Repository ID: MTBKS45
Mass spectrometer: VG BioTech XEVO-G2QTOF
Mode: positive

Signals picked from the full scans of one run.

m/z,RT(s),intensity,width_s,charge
90.507,474,9.3e2,3,-
116.072,477,1.2e3,6,-
490.293,478,2.5e3,4,-
90.506,478,1.3e3,2,-
90.506,496,1.1e3,2,-
325.239,505,3.2e3,5,-
90.507,505,1.4e3,3,-
233.191,505,1.8e3,5,-
113.018,510,8.9e2,2,-
90.505,514,1.2e3,1,-
364.322,515,2.8e3,4,1
261.223,516,9.3e2,4,1
367.151,516,1.2e3,5,-
233.191,517,1.3e3,4,-
353.269,517,3.0e3,4,1
325.238,517,1.8e3,5,1
364.325,519,9.6e2,1,-
112.520,523,9.2e2,3,-
139.989,523,1.2e3,9,-
476.277,523,1.5e3,3,-
476.281,524,1.3e3,1,-
518.324,525,6.6e3,5,-
519.328,525,2.5e3,4,-
186.957,526,1.0e3,6,-
90.506,527,1.5e3,6,-
90.508,528,1.4e3,2,-
367.151,529,1.0e3,4,-
353.269,530,3.3e3,4,1
261.222,531,1.2e3,3,-
90.507,534,1.1e3,4,-
476.278,535,7.4e3,4,-
477.281,535,2.2e3,3,-
286.629,535,9.0e2,1,-
452.242,536,1.3e3,4,-
412.210,536,9.4e2,4,-
287.626,536,1.5e3,4,-
518.324,537,4.3e4,4,1
286.626,537,1.4e3,2,2
492.273,538,1.8e3,4,-
90.507,554,1.2e3,1,-
423.274,558,2.8e3,4,-
478.293,561,2.3e3,4,-
521.349,563,1.1e3,2,-
521.344,563,2.0e3,3,1
520.340,564,5.9e3,4,-
200.202,565,3.4e3,4,-
353.270,569,1.0e3,3,-
479.298,574,2.2e3,4,1
478.295,575,8.4e3,4,-
288.635,576,1.5e3,3,-
412.209,576,1.2e3,1,-
520.341,577,3.2e4,3,1
287.633,577,9.8e2,3,-
452.242,577,1.9e3,3,1
412.212,578,1.1e3,2,-
112.520,586,9.8e2,3,-
307.228,591,3.0e3,3,-
325.238,591,8.1e3,3,-
381.157,591,8.8e2,3,-
233.191,592,6.5e3,3,1
326.242,592,1.9e3,3,-
215.180,592,3.4e3,3,1
353.198,592,1.8e3,3,-
496.340,594,3.9e3,3,-
325.238,601,1.4e3,3,-
233.191,602,9.4e2,3,-
112.520,603,1.1e3,3,-
186.982,603,8.9e2,5,1
276.123,605,1.0e3,2,-
454.292,606,3.7e4,3,1
436.282,606,3.4e3,2,1
313.274,606,1.3e3,3,1
90.504,607,1.2e3,1,-
498.346,607,6.2e3,3,1
991.670,607,3.1e3,2,-
298.146,607,2.3e3,3,-
240.100,607,1.2e3,3,-
496.339,607,1.0e5,3,1
524.300,607,2.9e3,2,2
297.147,608,4.9e3,3,2
112.519,612,1.2e3,8,-
281.173,613,1.9e3,2,-
259.191,613,1.9e3,2,-
185.118,613,1.3e3,2,1
129.056,613,2.6e3,2,-
111.045,613,1.3e3,2,-
480.309,616,1.3e3,3,-
91.504,617,1.1e3,4,-
186.982,618,9.1e2,8,-
116.071,618,1.3e3,25,-
522.356,618,3.2e3,2,1
149.024,625,4.9e3,2,1
335.258,627,1.1e3,4,1
401.290,627,1.0e3,2,-
113.017,629,1.4e3,13,-
182.962,631,9.0e2,11,1
91.504,632,1.2e3,10,-
251.200,633,1.1e3,2,1
112.019,633,6.7e3,78,-
223.990,635,9.4e2,10,1
